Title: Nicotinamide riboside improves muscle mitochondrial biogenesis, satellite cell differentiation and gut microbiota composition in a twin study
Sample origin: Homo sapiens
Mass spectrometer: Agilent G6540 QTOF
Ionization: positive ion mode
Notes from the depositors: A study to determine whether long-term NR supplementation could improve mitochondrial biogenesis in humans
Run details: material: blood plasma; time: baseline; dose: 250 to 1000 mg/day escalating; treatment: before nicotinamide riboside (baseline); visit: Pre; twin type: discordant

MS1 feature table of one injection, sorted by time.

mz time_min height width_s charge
334.307 2.11 3.7e2 19 -
601.471 2.12 5.6e2 21 -
300.289 2.13 5.7e2 10 -
266.107 2.13 3.8e2 8 -
251.188 2.14 5.2e2 12 -
532.438 2.14 4.4e2 24 -
262.256 2.14 4.2e2 4 -
107.070 2.14 4.0e2 6 -
223.216 2.14 3.7e2 7 -
223.989 2.16 5.9e2 10 -
123.091 2.16 4.5e2 7 -
251.154 2.16 4.4e2 5 -
290.286 2.17 4.5e2 6 -
242.222 2.18 5.8e2 3 -
352.212 2.18 4.0e2 10 -
312.164 2.18 3.7e2 6 -
181.170 2.19 5.6e2 6 -
440.384 2.19 5.2e2 20 -
508.581 2.19 3.9e2 15 -
97.969 2.19 3.6e2 9 -
558.427 2.20 4.1e2 2 -
287.890 2.20 4.0e2 7 -
428.380 2.20 3.9e2 6 -
659.509 2.20 3.9e2 4 -
226.179 2.21 6.9e2 6 -
335.276 2.21 4.4e2 6 -
326.344 2.21 3.7e2 5 -
180.990 2.21 3.7e2 12 -
211.143 2.22 4.9e2 4 -
209.945 2.22 4.3e2 13 -
243.205 2.22 4.2e2 8 -
228.232 2.23 4.6e2 4 -
672.526 2.23 4.5e2 35 -
454.372 2.23 4.0e2 18 -
128.081 2.23 4.0e2 10 -
428.385 2.24 7.4e2 10 -
257.223 2.24 5.5e2 12 -
344.225 2.24 4.9e2 10 -
365.343 2.24 4.8e2 35 -
484.409 2.24 4.2e2 4 -
242.223 2.25 6.3e2 21 -
243.135 2.25 5.2e2 14 -
155.118 2.25 4.6e2 16 -
309.225 2.25 3.7e2 5 -
224.131 2.26 4.8e2 4 -
310.129 2.26 4.2e2 9 -
210.159 2.27 6.4e2 15 -
90.091 2.27 5.3e2 6 -
172.169 2.27 4.8e2 4 -
659.516 2.27 4.2e2 10 -
528.434 2.27 4.0e2 4 -
585.476 2.28 6.2e2 34 -
213.143 2.28 5.4e2 18 -
688.519 2.28 4.8e2 35 -
282.282 2.28 4.6e2 6 -
266.105 2.28 3.7e2 5 -
124.038 2.29 4.9e2 7 -
157.134 2.29 4.9e2 4 -
309.298 2.29 4.7e2 18 -
171.148 2.29 4.6e2 8 -
208.170 2.29 4.4e2 8 -
566.571 2.29 4.2e2 19 -
156.113 2.29 4.0e2 9 -
199.126 2.30 7.5e2 7 -
222.112 2.30 4.5e2 3 -
432.280 2.30 3.8e2 4 -
131.163 2.31 4.0e2 14 -
538.534 2.32 4.9e2 8 -
137.070 2.32 4.0e2 6 -
280.239 2.33 4.5e2 4 -
224.174 2.33 4.3e2 6 -
97.969 2.33 3.8e2 3 -
364.307 2.34 5.8e2 18 -
453.344 2.34 4.2e2 19 -
203.067 2.34 4.1e2 10 -
251.184 2.35 7.9e2 9 -
283.176 2.35 4.9e2 30 -
410.344 2.35 3.9e2 6 -
185.164 2.35 3.9e2 26 -
266.223 2.36 7.3e2 9 -
142.096 2.36 4.8e2 18 -
213.147 2.36 4.6e2 7 -
364.146 2.36 4.5e2 6 -
372.276 2.36 3.7e2 4 -
199.132 2.37 7.4e2 6 -
74.096 2.37 5.4e2 10 -
155.119 2.37 4.7e2 4 -
665.459 2.37 4.7e2 14 -
319.284 2.38 6.4e2 32 -
351.331 2.38 6.1e2 9 -
322.288 2.38 5.2e2 4 -
111.091 2.39 4.6e2 14 -
150.127 2.39 4.2e2 7 -
391.343 2.40 7.6e2 4 -
542.429 2.40 3.8e2 6 -
184.986 2.40 3.6e2 4 -
358.093 2.41 7.6e2 20 -
148.112 2.41 5.4e2 12 -
328.213 2.41 3.7e2 6 -
105.042 2.41 3.6e2 7 -
659.514 2.42 4.1e2 14 -
218.078 2.42 3.9e2 23 -
333.300 2.43 7.4e2 32 -
365.346 2.43 4.9e2 12 -
312.160 2.43 4.1e2 10 -
316.318 2.44 5.1e2 5 -
234.096 2.44 5.1e2 12 -
111.055 2.44 4.0e2 11 -
178.129 2.44 3.7e2 7 -
141.102 2.45 5.8e2 7 -
344.230 2.45 5.8e2 9 -
351.328 2.45 5.7e2 6 -
244.265 2.45 4.8e2 11 -
484.408 2.45 4.3e2 10 -
79.989 2.46 6.2e2 10 -
195.148 2.46 5.2e2 4 -
190.145 2.46 4.1e2 7 -
209.154 2.46 3.9e2 5 -
280.239 2.46 3.7e2 9 -
237.232 2.47 6.4e2 23 -
229.200 2.48 6.4e2 6 -
202.181 2.48 5.4e2 4 -
572.461 2.48 5.0e2 4 -
601.471 2.48 4.9e2 33 -
243.134 2.48 4.7e2 7 -
133.077 2.49 5.5e2 14 -
422.348 2.49 5.3e2 7 -
157.170 2.49 3.9e2 35 -
429.336 2.50 4.6e2 7 -
372.276 2.51 5.4e2 7 -
195.185 2.52 5.0e2 19 -
508.579 2.52 4.9e2 9 -
319.286 2.52 4.8e2 17 -
226.181 2.53 8.0e2 11 -
392.246 2.53 7.5e2 4 -
181.133 2.53 5.6e2 21 -
199.179 2.53 5.1e2 7 -
325.202 2.53 4.2e2 8 -
354.341 2.53 4.0e2 7 -
363.308 2.53 3.8e2 6 -
364.142 2.54 5.8e2 4 -
223.989 2.54 5.7e2 12 -
606.395 2.54 4.2e2 9 -
440.381 2.54 4.2e2 20 -
184.985 2.54 4.1e2 21 -
289.292 2.55 5.8e2 9 -
234.999 2.55 4.2e2 7 -
347.317 2.55 3.8e2 9 -
223.217 2.56 6.7e2 13 -
256.176 2.56 4.9e2 15 -
195.148 2.57 4.6e2 7 -
290.286 2.57 4.4e2 4 -
137.072 2.57 3.9e2 6 -
128.118 2.57 3.9e2 7 -
407.336 2.57 3.8e2 7 -
185.165 2.57 3.6e2 10 -
262.253 2.58 6.9e2 8 -
111.091 2.58 4.3e2 6 -
352.304 2.58 4.2e2 6 -
356.078 2.58 4.0e2 13 -
349.295 2.58 3.7e2 7 -
92.933 2.59 6.2e2 7 -
229.200 2.59 5.4e2 5 -
117.054 2.59 3.8e2 6 -
127.086 2.60 4.3e2 9 -
533.443 2.60 4.1e2 6 -
223.986 2.60 4.0e2 5 -
432.281 2.60 3.9e2 11 -
408.331 2.61 5.1e2 29 -
291.252 2.61 4.9e2 6 -
155.119 2.61 4.0e2 7 -
300.287 2.61 3.7e2 4 -
243.208 2.62 6.1e2 4 -
158.962 2.62 5.2e2 21 -
372.276 2.62 5.2e2 6 -
125.090 2.62 5.0e2 9 -
396.354 2.62 4.6e2 7 -
347.313 2.62 4.4e2 4 -
381.339 2.63 7.3e2 23 -
351.330 2.64 7.3e2 25 -
279.164 2.64 5.9e2 5 -
272.231 2.64 5.5e2 9 -
319.281 2.64 4.8e2 6 -
325.199 2.64 4.2e2 12 -
262.252 2.65 7.6e2 4 -
226.180 2.65 6.5e2 5 -
62.929 2.65 5.3e2 13 -
384.293 2.65 3.9e2 15 -
410.349 2.65 3.7e2 6 -
181.130 2.66 5.1e2 4 -
234.222 2.66 5.1e2 17 -
283.175 2.66 5.0e2 13 -
213.140 2.67 6.4e2 8 -
484.386 2.67 4.2e2 5 -
542.428 2.67 3.6e2 9 -
266.223 2.68 7.8e2 11 -
381.343 2.68 6.9e2 7 -
209.102 2.68 4.3e2 4 -
352.303 2.68 3.6e2 5 -
131.162 2.69 6.9e2 6 -
290.284 2.69 5.8e2 8 -
679.506 2.69 4.9e2 17 1
388.252 2.69 4.7e2 10 -
235.002 2.69 4.2e2 7 -
440.359 2.71 5.7e2 12 -
213.196 2.71 5.5e2 7 -
396.330 2.71 4.5e2 12 -
167.154 2.71 4.1e2 6 -
153.101 2.71 3.6e2 5 -
107.070 2.71 3.6e2 6 -
256.172 2.72 5.0e2 7 -
201.104 2.72 4.3e2 12 -
309.299 2.72 4.0e2 13 -
406.327 2.73 5.2e2 5 -
385.348 2.74 4.4e2 17 -
199.180 2.74 3.8e2 6 -
272.235 2.74 3.7e2 4 -
347.313 2.75 7.5e2 4 -
454.372 2.75 4.2e2 5 -
302.303 2.75 4.2e2 8 -
665.460 2.76 5.4e2 15 -
132.065 2.76 5.2e2 6 -
484.406 2.76 5.1e2 4 -
609.341 2.76 4.7e2 28 -
224.129 2.77 7.5e2 21 -
226.183 2.77 6.0e2 4 -
391.341 2.77 5.3e2 16 -
352.312 2.77 4.4e2 6 -
369.348 2.78 4.3e2 20 -
105.042 2.78 4.3e2 12 -
208.133 2.78 4.2e2 7 -
206.190 2.78 3.9e2 10 -
688.517 2.78 3.9e2 15 -
97.969 2.78 3.9e2 7 -
150.127 2.79 5.9e2 17 -
214.181 2.79 5.6e2 3 -
139.050 2.79 5.4e2 5 -
251.158 2.79 5.3e2 6 -
396.335 2.79 4.5e2 6 -
398.375 2.79 4.5e2 9 -
115.086 2.79 3.7e2 9 -
266.105 2.80 6.2e2 10 -
218.078 2.80 5.1e2 7 -
155.116 2.80 4.0e2 5 -
746.564 2.80 3.8e2 28 -
126.054 2.80 3.6e2 15 -
109.076 2.81 6.3e2 11 -
172.097 2.81 5.0e2 11 -
659.515 2.81 5.0e2 12 -
179.125 2.82 3.6e2 2 -
494.811 2.83 6.3e2 27 -
243.135 2.83 5.3e2 18 -
270.318 2.83 4.7e2 11 -
229.198 2.83 4.5e2 10 -
344.232 2.83 3.8e2 7 -
515.412 2.84 7.3e2 45 -
107.069 2.84 4.1e2 12 -
213.196 2.85 6.0e2 36 -
453.345 2.85 4.5e2 16 -
227.213 2.85 3.7e2 6 -
201.102 2.86 6.4e2 12 -
383.397 2.86 6.3e2 13 -
234.098 2.86 5.2e2 13 -
364.141 2.86 4.8e2 15 -
79.989 2.86 4.6e2 16 -
244.263 2.86 4.4e2 15 -
333.301 2.87 6.7e2 7 -
256.175 2.87 5.8e2 6 -
210.161 2.87 5.1e2 21 -
251.156 2.87 4.8e2 6 -
222.112 2.87 4.4e2 13 -
319.285 2.87 4.3e2 15 -
142.097 2.88 5.9e2 16 -
228.159 2.88 4.1e2 7 -
385.350 2.89 4.8e2 18 -
313.329 2.89 4.6e2 5 -
352.216 2.89 4.5e2 4 -
171.148 2.90 6.3e2 5 -
172.133 2.90 4.5e2 6 -
126.109 2.90 4.5e2 8 -
125.071 2.90 4.1e2 9 -
312.159 2.91 4.1e2 9 -
326.341 2.91 4.1e2 15 -
234.094 2.92 5.9e2 7 -
688.524 2.92 5.0e2 6 -
372.273 2.92 4.5e2 30 -
262.253 2.93 4.9e2 25 -
228.232 2.93 4.9e2 12 -
290.283 2.93 4.4e2 30 -
364.305 2.93 3.9e2 11 -
358.367 2.93 3.8e2 9 -
566.572 2.93 3.8e2 5 -
538.538 2.94 6.2e2 38 -
365.343 2.95 4.7e2 10 -
279.159 2.95 4.5e2 27 -
181.170 2.95 4.3e2 15 -
282.279 2.96 7.6e2 14 -
226.178 2.96 7.0e2 12 -
606.389 2.96 6.3e2 28 -
300.290 2.96 6.2e2 40 -
601.471 2.96 4.3e2 15 -
235.000 2.96 4.1e2 12 -
270.316 2.96 3.7e2 15 -
218.075 2.96 3.6e2 6 -
378.327 2.97 6.6e2 15 -
243.206 2.98 5.9e2 13 -
184.984 2.98 4.9e2 4 -
109.076 2.98 3.6e2 10 -
203.064 2.99 7.4e2 7 -
168.121 2.99 5.8e2 4 -
289.292 2.99 4.3e2 12 -
344.228 3.00 6.6e2 9 -
243.135 3.00 5.8e2 23 -
347.314 3.00 4.7e2 7 -
364.141 3.01 6.7e2 4 -
185.165 3.01 4.8e2 18 -
337.318 3.01 4.1e2 8 -
359.126 3.01 3.7e2 6 -
498.403 3.01 3.7e2 5 -
142.050 3.02 4.9e2 7 -
195.149 3.02 4.4e2 6 -
453.345 3.02 3.9e2 12 -
170.128 3.02 3.8e2 6 -
156.112 3.02 3.7e2 13 -
615.487 3.03 7.8e2 73 -
283.177 3.03 6.5e2 7 -
127.085 3.03 6.3e2 12 -
396.330 3.04 7.1e2 9 -
119.089 3.04 5.8e2 10 -
214.182 3.04 5.6e2 13 -
428.381 3.04 5.5e2 13 -
708.496 3.04 5.5e2 7 -
148.111 3.04 5.3e2 9 -
309.230 3.04 4.3e2 6 -
388.255 3.04 4.1e2 7 -
557.445 3.05 8.0e2 12 -
226.181 3.05 6.7e2 11 -
256.176 3.05 6.5e2 27 -
408.332 3.05 5.6e2 22 -
351.327 3.05 5.4e2 15 -
105.042 3.05 5.1e2 13 -
153.102 3.05 4.4e2 15 -
251.154 3.06 5.2e2 10 -
128.081 3.06 4.8e2 15 -
158.962 3.06 4.6e2 5 -
381.341 3.07 8.0e2 16 -
193.144 3.07 7.9e2 12 -
672.525 3.07 5.4e2 4 -
410.347 3.07 4.7e2 13 -
289.295 3.07 4.6e2 7 -
272.258 3.07 3.7e2 9 -
333.301 3.08 6.7e2 7 -
132.066 3.08 5.7e2 5 -
107.070 3.09 5.9e2 4 -
266.106 3.09 4.6e2 10 -
709.510 3.09 3.8e2 5 -
363.310 3.10 7.7e2 14 -
300.202 3.10 6.7e2 15 -
229.198 3.10 5.7e2 15 -
379.324 3.10 4.0e2 8 -
150.113 3.12 6.0e2 7 -
352.215 3.12 5.0e2 9 -
142.097 3.12 5.0e2 10 -
542.430 3.12 4.9e2 9 -
122.055 3.12 4.4e2 10 -
675.675 3.12 3.9e2 7 -
498.395 3.12 3.6e2 3 -
440.365 3.13 6.5e2 7 -
236.939 3.13 6.3e2 43 -
223.217 3.13 5.7e2 6 -
257.222 3.13 5.1e2 17 -
566.566 3.13 4.1e2 11 -
280.239 3.13 3.8e2 4 -
432.283 3.13 3.6e2 9 -
309.295 3.14 7.5e2 3 -
195.147 3.14 5.2e2 9 -
169.133 3.14 3.8e2 7 -
396.332 3.16 5.8e2 20 -
354.340 3.16 4.0e2 6 -
356.077 3.16 3.6e2 13 -
266.223 3.17 7.9e2 10 -
157.133 3.17 6.4e2 34 -
262.252 3.17 5.4e2 5 -
133.076 3.17 5.1e2 16 -
213.148 3.17 4.7e2 6 -
109.076 3.17 4.5e2 9 -
226.179 3.18 7.9e2 5 -
352.314 3.18 6.4e2 4 -
223.987 3.18 6.1e2 6 -
572.462 3.18 3.7e2 5 -
162.127 3.19 4.7e2 11 -
171.148 3.19 4.5e2 9 -
157.170 3.19 4.0e2 15 -
111.092 3.20 5.2e2 10 -
312.159 3.20 5.0e2 8 -
351.330 3.21 7.5e2 27 -
201.103 3.21 6.9e2 8 -
195.184 3.21 6.4e2 3 -
136.051 3.21 5.3e2 4 -
454.373 3.21 4.7e2 9 -
